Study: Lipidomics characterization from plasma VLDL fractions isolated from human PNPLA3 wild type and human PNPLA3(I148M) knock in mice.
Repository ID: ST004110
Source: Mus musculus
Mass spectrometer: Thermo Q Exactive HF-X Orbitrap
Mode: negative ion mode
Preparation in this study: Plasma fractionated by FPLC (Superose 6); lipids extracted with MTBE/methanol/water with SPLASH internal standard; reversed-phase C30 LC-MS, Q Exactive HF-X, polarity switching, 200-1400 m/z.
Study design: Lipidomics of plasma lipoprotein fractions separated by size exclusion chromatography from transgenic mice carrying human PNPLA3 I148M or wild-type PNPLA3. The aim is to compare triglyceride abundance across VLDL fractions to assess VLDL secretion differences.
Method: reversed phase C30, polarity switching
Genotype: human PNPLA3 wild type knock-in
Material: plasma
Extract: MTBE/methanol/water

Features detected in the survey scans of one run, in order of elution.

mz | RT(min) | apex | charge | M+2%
690.955 | 16.00 | 7.3e4 | - | -
467.948 | 16.00 | 5.8e4 | - | -
624.860 | 16.01 | 7.8e4 | - | -
209.154 | 16.01 | 7.7e4 | - | -
539.505 | 16.01 | 4.4e4 | - | -
216.118 | 16.03 | 9.0e4 | - | -
762.601 | 16.03 | 7.3e4 | - | -
290.119 | 16.04 | 9.4e4 | - | -
262.990 | 16.06 | 7.3e4 | - | -
590.898 | 16.06 | 5.3e4 | - | -
399.960 | 16.07 | 6.2e4 | - | -
301.115 | 16.10 | 7.0e4 | - | -
301.524 | 16.10 | 6.0e4 | - | -
756.946 | 16.12 | 9.3e4 | - | -
495.479 | 16.12 | 8.9e4 | - | -
248.937 | 16.13 | 1.4e5 | - | -
229.050 | 16.13 | 1.1e5 | - | -
300.082 | 16.13 | 8.5e4 | - | -
238.932 | 16.13 | 5.8e4 | - | -
203.060 | 16.13 | 5.6e4 | - | -
443.151 | 16.15 | 8.0e4 | - | -
500.906 | 16.15 | 6.1e4 | - | -
208.073 | 16.16 | 1.0e5 | - | -
357.153 | 16.16 | 8.2e4 | - | -
731.623 | 16.16 | 6.6e4 | - | -
259.936 | 16.18 | 7.2e4 | - | -
228.905 | 16.19 | 7.4e4 | - | -
499.437 | 16.19 | 6.2e4 | - | -
232.932 | 16.21 | 8.9e4 | - | -
624.859 | 16.21 | 7.9e4 | - | -
249.009 | 16.22 | 2.0e5 | - | -
231.049 | 16.22 | 8.2e4 | - | -
492.856 | 16.22 | 5.6e4 | - | -
609.558 | 16.24 | 1.7e5 | - | -
677.546 | 16.24 | 9.4e4 | - | -
482.957 | 16.24 | 9.1e4 | - | -
346.997 | 16.24 | 8.6e4 | - | -
840.947 | 16.24 | 8.4e4 | - | -
216.118 | 16.24 | 6.8e4 | - | -
278.111 | 16.24 | 6.6e4 | - | -
709.647 | 16.25 | 9.3e4 | - | -
358.087 | 16.25 | 6.5e4 | - | -
652.829 | 16.27 | 8.5e4 | - | -
247.984 | 16.27 | 7.3e4 | - | -
770.961 | 16.27 | 7.0e4 | - | -
218.078 | 16.28 | 9.8e4 | - | -
386.130 | 16.28 | 8.4e4 | - | -
209.154 | 16.28 | 7.9e4 | - | -
317.966 | 16.28 | 5.7e4 | - | -
602.854 | 16.28 | 5.4e4 | - | -
527.467 | 16.29 | 8.0e4 | - | -
762.601 | 16.29 | 7.7e4 | - | -
455.151 | 16.29 | 7.0e4 | - | -
264.934 | 16.29 | 6.5e4 | - | -
719.587 | 16.29 | 6.2e4 | - | -
458.895 | 16.29 | 4.7e4 | - | -
467.948 | 16.31 | 7.3e4 | - | -
372.127 | 16.34 | 7.4e4 | - | -
250.159 | 16.36 | 9.8e4 | - | -
249.214 | 16.36 | 8.6e4 | - | -
337.906 | 16.36 | 8.0e4 | - | -
247.796 | 16.36 | 7.6e4 | - | -
396.891 | 16.37 | 8.5e4 | - | -
248.937 | 16.39 | 2.0e5 | - | -
227.028 | 16.39 | 8.2e4 | - | -
616.871 | 16.39 | 6.9e4 | - | -
920.952 | 16.39 | 6.5e4 | - | -
203.060 | 16.39 | 5.6e4 | - | -
228.905 | 16.40 | 1.5e5 | - | -
301.115 | 16.40 | 1.0e5 | - | -
238.008 | 16.40 | 8.8e4 | - | -
482.958 | 16.40 | 6.2e4 | - | -
393.943 | 16.40 | 5.3e4 | - | -
249.119 | 16.41 | 9.8e4 | - | -
371.901 | 16.41 | 9.4e4 | - | -
306.919 | 16.41 | 7.1e4 | - | -
399.960 | 16.41 | 6.0e4 | - | -
634.881 | 16.41 | 4.3e4 | - | -
224.816 | 16.43 | 1.5e5 | - | -
536.864 | 16.43 | 7.4e4 | - | -
540.858 | 16.44 | 1.1e5 | - | -
300.082 | 16.44 | 7.7e4 | - | -
582.908 | 16.44 | 7.3e4 | - | -
642.806 | 16.46 | 6.4e4 | - | -
212.965 | 16.46 | 4.6e4 | - | -
735.582 | 16.47 | 1.1e5 | - | -
425.401 | 16.47 | 7.3e4 | - | -
770.960 | 16.49 | 7.7e4 | - | -
552.942 | 16.49 | 7.6e4 | - | -
208.049 | 16.49 | 5.8e4 | - | -
229.051 | 16.50 | 7.9e4 | - | -
334.027 | 16.50 | 6.3e4 | - | -
228.905 | 16.53 | 7.3e4 | - | -
582.882 | 16.55 | 9.1e4 | - | -
920.953 | 16.55 | 7.9e4 | - | -
719.587 | 16.55 | 7.8e4 | - | -
427.156 | 16.55 | 7.7e4 | - | -
840.946 | 16.55 | 6.6e4 | - | -
590.898 | 16.55 | 5.7e4 | - | -
453.432 | 16.56 | 1.7e5 | - | -
248.729 | 16.58 | 1.1e5 | - | -
249.214 | 16.58 | 7.8e4 | - | -
414.985 | 16.58 | 5.3e4 | - | -
758.943 | 16.59 | 6.5e4 | - | -
393.943 | 16.59 | 6.2e4 | - | -
249.010 | 16.61 | 1.7e5 | - | -
568.893 | 16.61 | 1.0e5 | - | -
550.880 | 16.61 | 8.0e4 | - | -
337.906 | 16.63 | 7.7e4 | - | -
443.151 | 16.65 | 9.5e4 | - | -
285.909 | 16.65 | 8.8e4 | - | -
762.603 | 16.65 | 8.0e4 | - | -
731.623 | 16.66 | 7.6e4 | - | -
523.510 | 16.66 | 7.0e4 | - | -
331.113 | 16.66 | 5.6e4 | - | -
243.060 | 16.68 | 1.1e5 | - | -
292.091 | 16.68 | 6.3e4 | - | -
770.961 | 16.68 | 5.7e4 | - | -
798.607 | 16.69 | 1.0e5 | - | -
249.115 | 16.71 | 8.1e4 | - | -
840.947 | 16.71 | 7.4e4 | - | -
266.910 | 16.71 | 6.3e4 | - | -
358.087 | 16.71 | 5.6e4 | - | -
758.942 | 16.72 | 7.5e4 | - | -
362.941 | 16.74 | 1.1e5 | - | -
399.960 | 16.74 | 7.0e4 | - | -
483.443 | 16.77 | 1.1e5 | - | -
250.159 | 16.77 | 7.9e4 | - | -
484.955 | 16.78 | 6.3e4 | - | -
457.166 | 16.78 | 6.1e4 | - | -
287.070 | 16.80 | 1.0e5 | - | -
306.919 | 16.80 | 7.2e4 | - | -
325.184 | 16.81 | 1.2e5 | - | -
313.046 | 16.81 | 8.1e4 | - | -
568.892 | 16.81 | 7.8e4 | - | -
248.827 | 16.83 | 9.7e4 | - | -
346.997 | 16.83 | 8.4e4 | - | -
427.156 | 16.83 | 5.9e4 | - | -
371.901 | 16.85 | 8.8e4 | - | -
642.807 | 16.85 | 7.0e4 | - | -
640.810 | 16.87 | 8.0e4 | - | -
231.049 | 16.87 | 7.2e4 | - | -
582.882 | 16.87 | 7.0e4 | - | -
228.905 | 16.87 | 5.3e4 | - | -
658.819 | 16.87 | 4.7e4 | - | -
358.087 | 16.88 | 7.1e4 | - | -
540.924 | 16.88 | 7.1e4 | - | -
248.937 | 16.90 | 1.4e5 | - | -
540.858 | 16.90 | 8.5e4 | - | -
455.152 | 16.90 | 7.2e4 | - | -
301.525 | 16.90 | 6.9e4 | - | -
652.829 | 16.91 | 9.6e4 | - | -
262.990 | 16.91 | 9.4e4 | - | -
482.466 | 16.91 | 5.5e4 | - | -
709.647 | 16.93 | 1.2e5 | - | -
425.401 | 16.93 | 9.4e4 | - | -
235.919 | 16.93 | 8.9e4 | - | -
539.505 | 16.93 | 8.7e4 | - | -
219.098 | 16.93 | 8.7e4 | - | -
294.179 | 16.93 | 6.7e4 | - | -
690.955 | 16.93 | 6.5e4 | - | -
313.047 | 16.93 | 6.1e4 | - | -
250.159 | 16.94 | 9.2e4 | - | -
497.459 | 16.94 | 7.9e4 | - | -
247.796 | 16.94 | 7.6e4 | - | -
414.125 | 16.96 | 1.0e5 | - | -
287.070 | 16.96 | 9.7e4 | - | -
238.008 | 16.96 | 7.6e4 | - | -
482.957 | 16.96 | 6.4e4 | - | -
920.951 | 16.97 | 8.0e4 | - | -
355.087 | 16.99 | 9.8e4 | - | -
770.962 | 16.99 | 9.0e4 | - | -
216.118 | 16.99 | 8.8e4 | - | -
230.097 | 16.99 | 7.5e4 | - | -
300.081 | 17.00 | 1.0e5 | - | -
537.526 | 17.00 | 6.6e4 | - | -
209.927 | 17.00 | 5.2e4 | - | -
227.028 | 17.02 | 9.5e4 | - | -
523.510 | 17.02 | 8.8e4 | - | -
399.960 | 17.02 | 6.7e4 | - | -
306.919 | 17.03 | 6.9e4 | - | -
245.989 | 17.03 | 6.3e4 | - | -
857.676 | 17.05 | 1.6e5 | - | -
390.870 | 17.05 | 1.1e5 | - | -
259.936 | 17.05 | 9.4e4 | - | -
640.810 | 17.05 | 6.6e4 | - | -
292.090 | 17.05 | 6.1e4 | - | -
511.474 | 17.06 | 1.3e5 | - | -
285.909 | 17.06 | 1.2e5 | - | -
232.932 | 17.06 | 9.9e4 | - | -
301.115 | 17.06 | 9.1e4 | - | -
472.936 | 17.06 | 8.4e4 | - | -
536.864 | 17.06 | 7.6e4 | - | -
203.021 | 17.06 | 7.1e4 | - | -
239.903 | 17.09 | 7.0e4 | - | -
357.153 | 17.10 | 9.8e4 | - | -
209.154 | 17.12 | 1.0e5 | - | -
411.385 | 17.12 | 6.1e4 | - | -
703.593 | 17.13 | 9.9e4 | - | -
413.091 | 17.13 | 7.3e4 | - | -
500.907 | 17.13 | 5.5e4 | - | -
701.585 | 17.15 | 9.3e4 | - | -
719.587 | 17.15 | 7.5e4 | - | -
582.882 | 17.15 | 6.8e4 | - | -
329.158 | 17.16 | 7.9e4 | - | -
624.860 | 17.16 | 6.9e4 | - | -
731.621 | 17.18 | 8.2e4 | - | -
616.870 | 17.19 | 6.3e4 | - | -
209.926 | 17.19 | 6.2e4 | - | -
374.907 | 17.19 | 5.8e4 | - | -
560.876 | 17.22 | 1.0e5 | - | -
758.944 | 17.24 | 6.3e4 | - | -
292.091 | 17.27 | 1.0e5 | - | -
317.965 | 17.27 | 8.8e4 | - | -
552.943 | 17.27 | 7.6e4 | - | -
266.910 | 17.27 | 7.2e4 | - | -
207.931 | 17.28 | 1.0e5 | - | -
427.157 | 17.28 | 8.0e4 | - | -
224.819 | 17.29 | 1.3e5 | - | -
231.110 | 17.29 | 1.1e5 | - | -
249.115 | 17.29 | 5.0e4 | - | -
484.955 | 17.31 | 8.7e4 | - | -
253.089 | 17.31 | 7.5e4 | - | -
468.451 | 17.32 | 8.2e4 | - | -
244.107 | 17.32 | 6.7e4 | - | -
230.098 | 17.34 | 1.0e5 | - | -
218.078 | 17.34 | 8.4e4 | - | -
306.919 | 17.34 | 8.1e4 | - | -
534.931 | 17.34 | 5.8e4 | - | -
248.730 | 17.35 | 1.1e5 | - | -
329.158 | 17.35 | 9.5e4 | - | -
523.510 | 17.35 | 6.3e4 | - | -
228.964 | 17.35 | 6.1e4 | - | -
208.049 | 17.38 | 6.7e4 | - | -
770.961 | 17.40 | 1.2e5 | - | -
346.997 | 17.40 | 9.8e4 | - | -
467.949 | 17.40 | 7.0e4 | - | -
209.926 | 17.40 | 5.3e4 | - | -
232.932 | 17.41 | 7.8e4 | - | -
247.795 | 17.43 | 8.4e4 | - | -
610.842 | 17.43 | 7.0e4 | - | -
640.810 | 17.43 | 7.0e4 | - | -
454.435 | 17.43 | 5.9e4 | - | -
731.622 | 17.44 | 9.0e4 | - | -
219.098 | 17.44 | 8.9e4 | - | -
203.021 | 17.44 | 8.4e4 | - | -
656.823 | 17.46 | 1.0e5 | - | -
536.864 | 17.46 | 8.4e4 | - | -
250.159 | 17.47 | 1.1e5 | - | -
231.049 | 17.47 | 8.3e4 | - | -
482.957 | 17.47 | 7.3e4 | - | -
239.903 | 17.47 | 6.5e4 | - | -
228.905 | 17.47 | 5.9e4 | - | -
249.117 | 17.49 | 1.3e5 | - | -
238.008 | 17.49 | 7.8e4 | - | -
241.095 | 17.49 | 5.9e4 | - | -
386.130 | 17.50 | 1.1e5 | - | -
243.060 | 17.50 | 1.1e5 | - | -
266.910 | 17.50 | 8.3e4 | - | -
358.087 | 17.50 | 8.0e4 | - | -
244.107 | 17.50 | 6.2e4 | - | -
458.894 | 17.50 | 5.9e4 | - | -
658.819 | 17.50 | 5.6e4 | - | -
236.930 | 17.52 | 1.3e5 | - | -
637.590 | 17.52 | 1.0e5 | - | -
248.827 | 17.53 | 1.1e5 | - | -
248.729 | 17.53 | 1.1e5 | - | -
372.127 | 17.53 | 9.3e4 | - | -
467.948 | 17.53 | 7.7e4 | - | -
385.939 | 17.53 | 7.2e4 | - | -
285.909 | 17.55 | 1.0e5 | - | -
207.931 | 17.55 | 9.7e4 | - | -
249.010 | 17.56 | 1.6e5 | - | -
371.901 | 17.56 | 9.6e4 | - | -
288.937 | 17.56 | 8.7e4 | - | -
731.622 | 17.58 | 7.1e4 | - | -
552.943 | 17.59 | 8.7e4 | - | -
652.829 | 17.59 | 7.7e4 | - | -
218.078 | 17.61 | 8.9e4 | - | -
414.125 | 17.61 | 8.8e4 | - | -
719.586 | 17.61 | 7.9e4 | - | -
273.121 | 17.61 | 6.7e4 | - | -
232.932 | 17.62 | 9.8e4 | - | -
355.087 | 17.62 | 9.7e4 | - | -
427.971 | 17.62 | 6.6e4 | - | -
248.932 | 17.64 | 1.4e5 | - | -
582.882 | 17.65 | 8.0e4 | - | -
219.098 | 17.65 | 7.8e4 | - | -
709.647 | 17.67 | 1.0e5 | - | -
468.451 | 17.67 | 6.8e4 | - | -
371.902 | 17.68 | 8.9e4 | - | -
399.960 | 17.68 | 8.1e4 | - | -
702.588 | 17.68 | 5.7e4 | - | -
248.949 | 17.69 | 2.1e5 | - | -
984.843 | 17.69 | 8.6e4 | - | -
443.151 | 17.69 | 7.9e4 | - | -
346.872 | 17.71 | 2.2e5 | - | -
249.214 | 17.71 | 9.3e4 | - | -
346.997 | 17.71 | 8.5e4 | - | -
304.914 | 17.71 | 6.1e4 | - | -
292.091 | 17.72 | 7.3e4 | - | -
481.463 | 17.74 | 2.1e5 | - | -
840.946 | 17.74 | 1.1e5 | - | -
550.880 | 17.74 | 1.0e5 | - | -
457.167 | 17.74 | 5.7e4 | - | -
467.447 | 17.75 | 2.0e5 | - | -
484.955 | 17.75 | 7.2e4 | - | -
567.537 | 17.75 | 6.3e4 | - | -
241.095 | 17.77 | 7.2e4 | - | -
245.989 | 17.77 | 6.9e4 | - | -
306.919 | 17.78 | 1.2e5 | - | -
610.843 | 17.78 | 8.5e4 | - | -
455.411 | 17.78 | 6.8e4 | - | -
358.087 | 17.78 | 6.5e4 | - | -
770.961 | 17.80 | 1.1e5 | - | -
568.893 | 17.80 | 9.3e4 | - | -
315.082 | 17.80 | 8.9e4 | - | -
583.530 | 17.80 | 8.7e4 | - | -
652.829 | 17.81 | 8.3e4 | - | -
230.097 | 17.83 | 9.2e4 | - | -
344.091 | 17.83 | 8.0e4 | - | -
551.541 | 17.83 | 7.5e4 | - | -
301.525 | 17.83 | 7.1e4 | - | -
249.009 | 17.84 | 2.0e5 | - | -
540.858 | 17.84 | 8.8e4 | - | -
552.943 | 17.84 | 7.5e4 | - | -
285.909 | 17.86 | 9.3e4 | - | -
523.510 | 17.86 | 9.1e4 | - | -
814.602 | 17.86 | 8.9e4 | - | -
224.815 | 17.87 | 1.4e5 | - | -
482.467 | 17.87 | 9.0e4 | - | -
640.810 | 17.87 | 8.0e4 | - | -
550.945 | 17.87 | 7.9e4 | - | -
756.945 | 17.89 | 1.2e5 | - | -
248.730 | 17.89 | 1.1e5 | - | -
372.128 | 17.89 | 9.6e4 | - | -
248.828 | 17.92 | 1.1e5 | - | -
467.948 | 17.92 | 7.9e4 | - | -
208.049 | 17.93 | 6.7e4 | - | -
278.111 | 17.96 | 8.7e4 | - | -
1079.859 | 17.96 | 8.3e4 | - | -
238.008 | 17.96 | 7.5e4 | - | -
230.041 | 17.98 | 8.6e4 | - | -
991.905 | 17.99 | 8.4e4 | - | -
375.164 | 17.99 | 6.2e4 | - | -
264.934 | 18.01 | 9.0e4 | - | -
356.901 | 18.01 | 6.3e4 | - | -
245.989 | 18.01 | 6.1e4 | - | -
358.086 | 18.02 | 8.7e4 | - | -
554.874 | 18.02 | 8.1e4 | - | -
709.647 | 18.02 | 7.1e4 | - | -
442.895 | 18.02 | 5.7e4 | - | -
224.818 | 18.03 | 1.5e5 | - | -
280.090 | 18.03 | 1.1e5 | - | -
652.830 | 18.03 | 8.2e4 | - | -
466.944 | 18.05 | 7.7e4 | - | -
212.988 | 18.05 | 5.0e4 | - | -
421.943 | 18.06 | 7.8e4 | - | -
798.607 | 18.08 | 1.1e5 | - | -
292.090 | 18.08 | 7.1e4 | - | -
257.125 | 18.08 | 6.8e4 | - | -
266.910 | 18.09 | 7.2e4 | - | -
616.870 | 18.09 | 5.9e4 | - | -
248.937 | 18.11 | 1.5e5 | - | -
590.898 | 18.11 | 5.6e4 | - | -
250.159 | 18.12 | 1.2e5 | - | -
249.014 | 18.12 | 1.1e5 | - | -
346.997 | 18.12 | 8.0e4 | - | -
247.796 | 18.14 | 1.0e5 | - | -
207.931 | 18.14 | 8.9e4 | - | -
550.881 | 18.14 | 8.5e4 | - | -
244.107 | 18.15 | 7.0e4 | - | -
731.623 | 18.17 | 1.0e5 | - | -
230.041 | 18.17 | 7.6e4 | - | -
381.151 | 18.17 | 6.2e4 | - | -
510.498 | 18.17 | 6.1e4 | - | -
762.602 | 18.18 | 7.4e4 | - | -
550.945 | 18.18 | 6.7e4 | - | -
367.907 | 18.18 | 6.6e4 | - | -
528.470 | 18.20 | 8.7e4 | - | -
534.931 | 18.20 | 7.8e4 | - | -
304.914 | 18.21 | 9.8e4 | - | -
484.955 | 18.21 | 7.2e4 | - | -
455.151 | 18.23 | 1.1e5 | - | -
467.948 | 18.23 | 8.4e4 | - | -
472.935 | 18.23 | 6.8e4 | - | -
386.130 | 18.24 | 8.7e4 | - | -
483.443 | 18.24 | 8.2e4 | - | -
375.164 | 18.24 | 7.7e4 | - | -
248.830 | 18.26 | 1.2e5 | - | -
292.090 | 18.26 | 6.8e4 | - | -
219.098 | 18.27 | 8.4e4 | - | -
243.060 | 18.27 | 7.8e4 | - | -
250.964 | 18.27 | 6.6e4 | - | -
262.990 | 18.30 | 8.5e4 | - | -
582.882 | 18.30 | 8.4e4 | - | -
253.089 | 18.30 | 7.6e4 | - | -
236.106 | 18.30 | 6.6e4 | - | -
213.099 | 18.30 | 6.1e4 | - | -
249.118 | 18.33 | 1.0e5 | - | -
